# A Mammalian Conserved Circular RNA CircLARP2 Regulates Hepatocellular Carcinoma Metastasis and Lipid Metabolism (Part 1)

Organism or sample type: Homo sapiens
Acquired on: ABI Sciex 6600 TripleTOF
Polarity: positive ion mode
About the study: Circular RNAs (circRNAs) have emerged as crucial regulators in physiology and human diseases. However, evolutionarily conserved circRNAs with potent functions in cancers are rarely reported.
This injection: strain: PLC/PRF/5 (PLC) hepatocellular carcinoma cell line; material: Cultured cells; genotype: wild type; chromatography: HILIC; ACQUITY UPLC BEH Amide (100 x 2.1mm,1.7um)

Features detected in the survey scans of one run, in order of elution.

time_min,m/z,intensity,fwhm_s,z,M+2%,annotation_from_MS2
4.95,373.977,6.1e4,4,-,-,
4.95,594.874,5.7e4,3,-,-,
4.95,569.926,2.7e4,3,-,-,
4.95,437.973,2.5e4,2,-,-,
4.95,471.954,2.1e4,4,-,-,
4.96,218.943,3.0e5,3,1,13,
4.96,204.123,2.9e5,4,1,-,Acetylcarnitine; C9H17NO4 [M+H]+
4.96,300.944,2.3e5,5,1,16,
4.96,578.902,8.5e4,3,-,-,
4.96,398.923,6.0e4,3,-,-,
4.96,358.002,4.7e4,3,-,-,
4.97,464.951,1.6e5,4,-,-,
4.97,382.947,5.9e4,3,-,-,
4.97,342.029,5.8e4,5,1,-,
4.97,178.024,4.6e4,4,-,-,
4.97,644.929,4.6e4,3,-,-,
4.97,726.931,3.0e4,2,-,-,
4.97,564.926,2.9e4,4,-,-,
4.97,604.008,2.9e4,3,1,-,
4.97,466.950,2.3e4,3,-,-,
4.99,284.971,6.1e5,4,1,5,
4.99,202.969,3.0e5,4,1,7,
4.99,546.954,2.1e5,3,1,14,
4.99,628.956,8.0e4,3,1,16,
4.99,226.104,5.8e4,5,1,-,
4.99,162.049,5.1e4,4,-,-,
4.99,710.960,5.1e4,4,1,20,
4.99,120.966,4.7e4,4,-,-,
4.99,167.030,4.1e4,4,1,-,
4.99,588.037,3.9e4,4,1,-,
4.99,792.959,3.7e4,3,-,-,
4.99,874.966,3.1e4,3,1,-,
5.00,530.982,4.5e5,4,1,7,
5.00,448.977,2.9e5,4,1,7,
5.00,612.983,1.6e5,4,1,10,
5.00,694.983,1.1e5,4,1,13,
5.00,366.972,7.5e4,5,-,-,
5.00,776.990,7.3e4,4,1,13,
5.00,858.989,6.9e4,4,1,13,
5.00,326.054,5.9e4,6,1,-,
5.00,226.045,4.9e4,5,1,-,
5.00,308.107,2.3e4,4,-,-,
5.01,265.111,1.4e5,4,1,6,C12H17N4OS+
5.01,572.062,5.4e4,7,-,-,
5.01,122.070,5.1e4,4,-,-,
5.01,940.992,3.8e4,5,1,-,
5.01,144.047,3.0e4,4,-,-,
5.01,390.048,2.9e4,6,1,-,
5.01,1022.997,2.4e4,4,1,19,
5.01,494.031,2.3e4,4,1,-,
5.02,586.020,4.0e4,5,1,-,
5.03,340.013,4.4e4,5,1,-,
5.03,504.017,2.2e4,5,-,-,
5.03,490.056,2.0e4,9,-,-,
5.04,116.070,2.7e4,6,-,-,
5.06,160.034,3.5e5,5,-,-,
5.06,816.056,1.0e5,5,1,11,
5.06,625.087,6.4e4,5,1,14,
5.06,789.094,2.2e4,5,1,19,
5.07,324.040,6.8e5,5,1,-,
5.07,570.048,5.3e5,5,1,-,
5.07,488.044,2.1e5,5,1,-,
5.07,652.052,1.8e5,5,1,-,
5.07,734.053,1.5e5,5,1,10,
5.07,898.057,8.8e4,6,1,-,
5.07,379.081,7.3e4,4,1,-,
5.07,406.041,5.1e4,5,1,-,
5.07,980.062,5.0e4,6,1,12,
5.07,242.036,4.5e4,6,1,-,
5.07,1062.062,4.0e4,6,1,13,
5.07,707.090,3.0e4,5,1,15,
5.07,543.087,2.9e4,5,-,-,
5.09,952.542,2.3e4,6,1,-,
5.09,870.538,2.1e4,6,2,-,
5.11,434.007,2.5e5,22,1,3,
5.12,927.028,3.3e4,5,-,-,
5.13,256.015,2.4e4,4,-,-,
5.14,584.025,1.1e5,3,1,-,
5.14,502.021,8.6e4,5,1,-,
5.14,666.029,7.8e4,4,1,-,
5.14,338.019,7.8e4,3,1,-,
5.14,748.031,7.3e4,4,1,-,
5.14,830.033,4.6e4,3,1,-,
5.14,174.012,4.4e4,4,-,-,
5.14,912.037,3.9e4,4,1,-,
5.14,606.007,3.4e4,3,1,9,
5.14,688.011,2.8e4,5,-,-,
5.14,994.037,2.7e4,5,1,-,
5.14,770.013,2.5e4,4,1,-,
5.14,524.002,2.4e4,4,-,-,
5.14,277.998,2.4e4,4,-,-,
5.17,843.518,5.8e4,13,-,-,
5.18,762.018,2.0e5,17,1,4,
5.18,926.024,1.4e5,15,-,-,
5.19,515.007,5.1e6,20,1,2,
5.19,433.003,2.9e6,21,-,-,
5.19,597.010,2.1e6,18,1,3,
5.19,843.019,1.4e6,15,-,-,
5.19,1171.030,1.7e5,13,1,-,
5.19,435.005,5.4e4,22,-,-,
